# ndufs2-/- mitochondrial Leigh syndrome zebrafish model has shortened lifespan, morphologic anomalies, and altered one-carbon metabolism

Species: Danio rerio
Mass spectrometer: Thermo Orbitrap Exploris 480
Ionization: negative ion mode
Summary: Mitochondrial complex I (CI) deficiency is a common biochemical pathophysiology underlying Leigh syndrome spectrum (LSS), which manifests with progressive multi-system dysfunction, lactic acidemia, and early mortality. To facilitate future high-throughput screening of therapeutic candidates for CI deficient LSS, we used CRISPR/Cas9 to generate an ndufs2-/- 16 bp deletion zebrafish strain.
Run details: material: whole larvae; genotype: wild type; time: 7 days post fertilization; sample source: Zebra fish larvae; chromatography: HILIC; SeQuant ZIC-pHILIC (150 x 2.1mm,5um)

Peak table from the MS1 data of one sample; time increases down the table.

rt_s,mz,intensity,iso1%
35,136.892,7.7e5,-
35,123.902,5.5e5,-
35,136.943,2.1e5,-
35,125.901,2.1e5,-
35,125.899,1.8e5,-
35,195.906,1.4e5,-
35,137.892,1.2e5,-
35,315.895,1.1e5,-
37,194.906,1.4e6,-
37,112.052,9.9e5,-
37,116.935,8.9e5,-
37,141.017,8.8e5,-
37,184.938,5.7e5,-
37,134.048,5.6e5,-
37,158.939,4.2e5,-
37,316.891,4.0e5,18
37,240.871,3.9e5,-
37,200.912,3.4e5,-
37,156.991,3.4e5,-
37,238.871,2.8e5,-
37,135.895,2.5e5,-
37,186.934,2.3e5,-
37,157.124,2.3e5,-
37,234.873,2.1e5,-
37,285.271,2.0e5,-
37,115.040,1.9e5,-
37,198.955,1.9e5,-
37,276.932,1.9e5,-
37,242.873,1.8e5,-
37,132.868,1.6e5,-
37,258.871,1.6e5,-
37,199.171,1.5e5,-
37,236.871,1.5e5,-
37,238.913,1.4e5,-
37,220.888,1.4e5,-
37,242.897,1.2e5,-
37,213.186,1.2e5,-
37,199.134,1.2e5,-
37,238.911,1.2e5,-
37,198.963,1.2e5,-
37,204.914,1.2e5,-
37,115.077,1.1e5,-
38,156.895,4.7e5,-
38,159.894,4.5e5,-
38,116.973,3.3e5,-
38,146.966,3.1e5,-
38,99.007,2.5e5,-
38,158.893,2.3e5,-
38,258.922,1.9e5,-
38,100.986,1.8e5,-
38,181.010,1.7e5,-
38,158.871,1.6e5,-
38,161.046,1.6e5,-
38,343.995,1.5e5,-
38,96.009,1.4e5,-
38,239.872,1.4e5,-
38,114.020,1.3e5,-
38,128.011,1.3e5,-
38,90.936,1.3e5,-
38,174.888,1.2e5,-
38,187.098,1.2e5,-
38,145.062,1.2e5,-
38,204.971,1.1e5,-
38,164.012,1.0e5,-
40,92.928,1.1e6,-
40,117.929,8.5e5,10
40,94.925,7.7e5,-
40,98.967,7.3e5,-
40,162.894,7.0e5,-
40,119.947,4.3e5,-
40,108.902,3.8e5,-
40,191.020,3.4e5,-
40,110.940,3.2e5,-
40,160.936,3.1e5,-
40,182.989,2.5e5,-
40,88.988,1.9e5,-
40,129.020,1.8e5,-
40,168.990,1.7e5,-
40,95.980,1.6e5,-
40,151.062,1.3e5,-
40,201.943,1.3e5,-
40,138.988,1.2e5,-
40,224.013,1.2e5,-
40,116.072,1.1e5,-
41,246.058,6.8e5,9
41,270.102,6.6e5,12
41,185.969,6.0e5,-
41,237.872,2.3e5,-
41,212.988,2.0e5,-
41,171.030,1.9e5,-
41,116.036,1.5e5,-
41,308.187,1.1e5,-
41,196.901,1.1e5,-
41,213.016,1.0e5,-
42,155.002,1.5e6,-
42,326.188,5.6e5,-
42,189.985,4.4e5,-
42,196.065,3.7e5,-
42,173.958,3.3e5,-
42,110.899,2.5e5,-
42,202.904,2.3e5,-
42,99.957,2.2e5,-
42,330.920,2.2e5,-
42,106.987,2.2e5,-
42,176.984,2.1e5,-
42,208.935,1.9e5,-
42,300.992,1.8e5,-
42,121.944,1.8e5,-
42,232.980,1.8e5,-
42,294.984,1.5e5,-
42,254.962,1.5e5,-
42,231.996,1.4e5,-
42,247.970,1.4e5,-
42,200.904,1.3e5,-
42,203.905,1.2e5,-
42,143.072,1.1e5,-
42,316.966,1.1e5,-
44,154.948,8.0e5,-
44,253.087,5.5e5,-
44,279.010,5.3e5,-
44,149.992,5.0e5,-
44,160.893,4.6e5,-
44,168.003,4.6e5,-
44,169.099,4.5e5,-
44,205.959,4.0e5,-
44,124.002,3.7e5,-
44,204.904,3.4e5,-
44,174.955,3.4e5,-
44,135.020,2.5e5,-
44,192.998,2.3e5,-
44,187.966,1.9e5,-
44,207.951,1.8e5,-
44,232.925,1.8e5,-
44,174.947,1.6e5,-
44,112.016,1.5e5,-
44,210.029,1.4e5,-
44,129.007,1.3e5,-
44,134.973,1.3e5,-
44,220.945,1.2e5,-
44,118.970,1.2e5,-
44,118.993,1.1e5,-
44,255.088,1.1e5,-
44,492.875,1.0e5,-
45,136.943,1.1e6,-
45,171.103,2.7e5,-
45,201.905,2.1e5,-
45,130.958,2.1e5,-
45,339.098,2.0e5,-
45,185.082,1.9e5,-
45,318.981,1.8e5,-
45,145.051,1.6e5,-
45,139.976,1.5e5,-
45,226.997,1.1e5,-
45,127.004,1.1e5,-
45,115.004,1.0e5,-
47,666.061,1.5e6,40
47,155.002,1.4e6,-
47,129.014,4.9e5,-
47,383.143,3.3e5,-
47,248.582,3.3e5,-
47,489.278,3.0e5,-
47,96.960,2.4e5,-
47,159.030,2.4e5,-
47,201.041,1.9e5,-
47,131.035,1.8e5,-
47,241.181,1.7e5,-
48,525.326,1.9e6,37
48,669.297,1.7e6,37
48,407.133,1.2e6,-
48,485.284,9.9e5,42
48,473.283,8.7e5,42
48,321.211,6.6e5,-
48,507.316,6.0e5,-
48,421.227,4.9e5,-
48,204.060,4.4e5,-
48,641.092,3.4e5,-
48,158.912,2.2e5,-
48,236.106,2.0e5,-
50,332.175,1.7e6,40
50,653.302,1.7e6,41
50,337.206,1.6e6,-
50,627.521,1.5e6,39
50,481.300,1.3e6,32
50,590.447,1.0e6,31
50,337.185,9.2e5,-
50,381.232,8.8e5,-
50,618.478,8.8e5,38
50,459.327,8.7e5,-
50,353.216,7.8e5,-
50,677.514,6.9e5,-
50,778.516,6.9e5,-
50,365.228,6.9e5,-
50,793.504,5.7e5,73
50,307.195,5.4e5,-
50,441.253,5.0e5,-
50,590.389,4.6e5,-
50,403.262,4.1e5,-
50,257.238,4.0e5,-
50,340.200,3.9e5,-
50,403.195,3.7e5,-
50,399.626,3.6e5,-
50,183.012,3.5e5,-
50,797.535,3.3e5,-
50,294.180,3.2e5,-
50,130.088,2.5e5,-
50,367.232,2.3e5,-
51,610.506,2.0e6,33
51,421.310,1.8e6,-
51,590.493,1.7e6,-
51,279.164,1.5e6,-
51,397.227,1.5e6,-
51,719.488,1.4e6,-
51,439.123,1.2e6,-
51,638.537,1.0e6,46
51,572.482,1.0e6,-
51,445.354,1.0e6,-
51,457.227,1.0e6,-
51,509.295,1.0e6,-
51,761.535,9.8e5,-
51,610.498,8.8e5,-
51,745.504,8.6e5,-
51,312.168,8.5e5,-
51,255.237,8.0e5,-
51,449.174,7.5e5,-
51,165.041,7.2e5,-
51,418.300,7.0e5,-
51,439.284,6.6e5,-
51,423.307,6.2e5,-
51,473.219,5.9e5,-
51,429.196,5.6e5,-
51,961.484,5.2e5,-
51,379.244,5.2e5,-
51,327.291,4.8e5,-
51,801.566,4.7e5,-
51,162.983,4.4e5,-
51,684.543,3.9e5,-
51,119.035,3.3e5,-
51,787.551,3.2e5,-
51,821.535,3.2e5,-
51,198.906,3.0e5,-
53,323.169,1.6e6,-
53,631.508,1.4e6,39
53,403.307,1.4e6,-
53,524.306,1.4e6,27
53,733.504,1.3e6,49
53,771.520,1.3e6,38
53,685.542,1.2e6,-
53,260.129,1.2e6,-
53,428.339,1.1e6,-
53,421.156,1.1e6,-
53,850.562,9.6e5,72
53,208.065,8.9e5,-
53,136.965,8.1e5,-
53,866.557,8.1e5,-
53,456.203,7.9e5,-
53,655.553,7.8e5,-
53,559.332,6.9e5,-
53,355.322,6.3e5,-
53,325.191,6.2e5,-
53,734.536,5.5e5,-
53,409.273,5.4e5,-
53,412.253,5.4e5,-
53,139.938,4.9e5,-
53,81.809,4.6e5,-
53,383.353,4.5e5,-
53,355.265,4.3e5,-
53,323.190,4.0e5,-
53,617.527,3.2e5,-
53,221.155,2.7e5,-
54,307.265,2.0e6,24
54,114.937,1.9e6,-
54,321.244,1.3e6,-
54,358.206,1.1e6,-
54,269.249,1.1e6,-
54,271.228,8.8e5,-
54,641.574,8.3e5,-
54,789.528,7.9e5,-
54,786.510,7.5e5,-
54,375.276,7.4e5,-
54,80.975,7.2e5,-
54,367.358,6.0e5,-
54,511.311,5.8e5,-
54,114.934,5.7e5,-
54,361.260,5.4e5,-
54,842.530,5.1e5,-
54,810.509,5.1e5,-
54,143.035,5.0e5,-
54,498.298,4.7e5,-
54,246.113,4.3e5,-
54,87.838,4.2e5,-
54,325.218,3.5e5,-
55,305.249,1.8e6,-
55,309.280,1.5e6,30
55,613.542,1.1e6,57
55,226.777,7.5e5,-
55,88.004,4.5e5,-
55,237.125,4.3e5,-
55,748.990,4.2e5,-
55,298.153,4.1e5,-
55,99.009,3.8e5,-
57,309.154,1.8e6,-
57,720.499,1.7e6,65
57,722.514,1.6e6,31
57,840.532,1.2e6,-
57,736.494,1.2e6,-
57,776.525,1.2e6,-
57,393.242,1.1e6,-
57,279.128,9.9e5,-
57,326.271,9.9e5,-
57,267.233,9.1e5,-
57,295.138,8.9e5,-
57,264.995,8.3e5,-
57,307.159,8.0e5,-
57,821.546,7.6e5,-
57,239.060,7.4e5,-
57,716.525,7.2e5,-
57,434.295,6.9e5,-
57,523.274,6.8e5,-
57,508.305,6.8e5,-
57,483.756,5.5e5,-
57,840.578,5.4e5,-
57,495.279,5.4e5,-
57,84.724,5.0e5,-
57,330.244,4.7e5,-
57,82.947,3.5e5,-
58,794.548,2.0e6,49
58,617.875,1.8e6,-
58,788.525,1.8e6,-
58,766.541,1.7e6,74
58,253.218,1.5e6,-
58,738.509,1.4e6,54
58,330.175,1.3e6,-
58,869.520,1.1e6,-
58,497.295,1.0e6,-
58,92.838,1.0e6,-
58,875.593,8.8e5,-
58,585.511,8.4e5,-
58,775.562,7.8e5,-
58,280.125,7.6e5,-
58,896.539,7.1e5,-
58,408.222,6.7e5,-
58,354.175,6.7e5,-
58,906.531,6.5e5,-
58,823.562,6.4e5,-
58,892.609,5.9e5,-
58,421.273,5.8e5,-
58,428.248,5.7e5,-
58,428.185,4.6e5,-
58,792.577,4.6e5,-
58,324.255,4.4e5,-
60,454.228,1.9e6,37
60,223.029,1.0e6,-
60,241.218,9.2e5,-
60,252.074,9.2e5,-
60,98.171,9.2e5,-
60,281.143,8.9e5,-
60,621.402,8.5e5,-
60,344.190,8.5e5,-
60,101.025,8.1e5,-
60,773.546,7.2e5,-
60,591.357,7.0e5,-
60,603.357,6.4e5,-
60,579.357,6.0e5,-
60,313.133,5.7e5,-
60,291.200,5.2e5,-
60,299.260,4.9e5,-
60,852.483,4.8e5,-
60,521.258,4.5e5,-
60,422.201,4.4e5,-
60,799.562,3.8e5,-
60,827.593,3.4e5,-
61,401.184,2.0e6,-
61,555.274,1.6e6,-
61,911.568,1.5e6,-
61,93.010,1.3e6,-
61,509.259,1.2e6,-
61,227.202,1.1e6,-
61,298.239,7.3e5,-
61,619.385,7.1e5,-
61,900.570,6.5e5,-
61,937.582,5.5e5,-
61,822.530,5.4e5,-
61,686.514,5.4e5,-
61,820.599,4.9e5,-
61,615.357,4.6e5,-
61,507.243,4.5e5,-
61,157.051,3.7e5,-
62,592.365,2.0e6,87
62,594.377,1.2e6,-
62,327.228,9.4e5,-
62,318.175,9.1e5,-
62,101.062,7.6e5,-
62,149.995,7.1e5,-
62,306.175,5.8e5,-
62,372.185,5.6e5,-
62,334.206,5.5e5,-
62,126.031,3.8e5,-
62,241.145,3.8e5,-
62,390.232,3.6e5,-
62,129.056,2.5e5,-
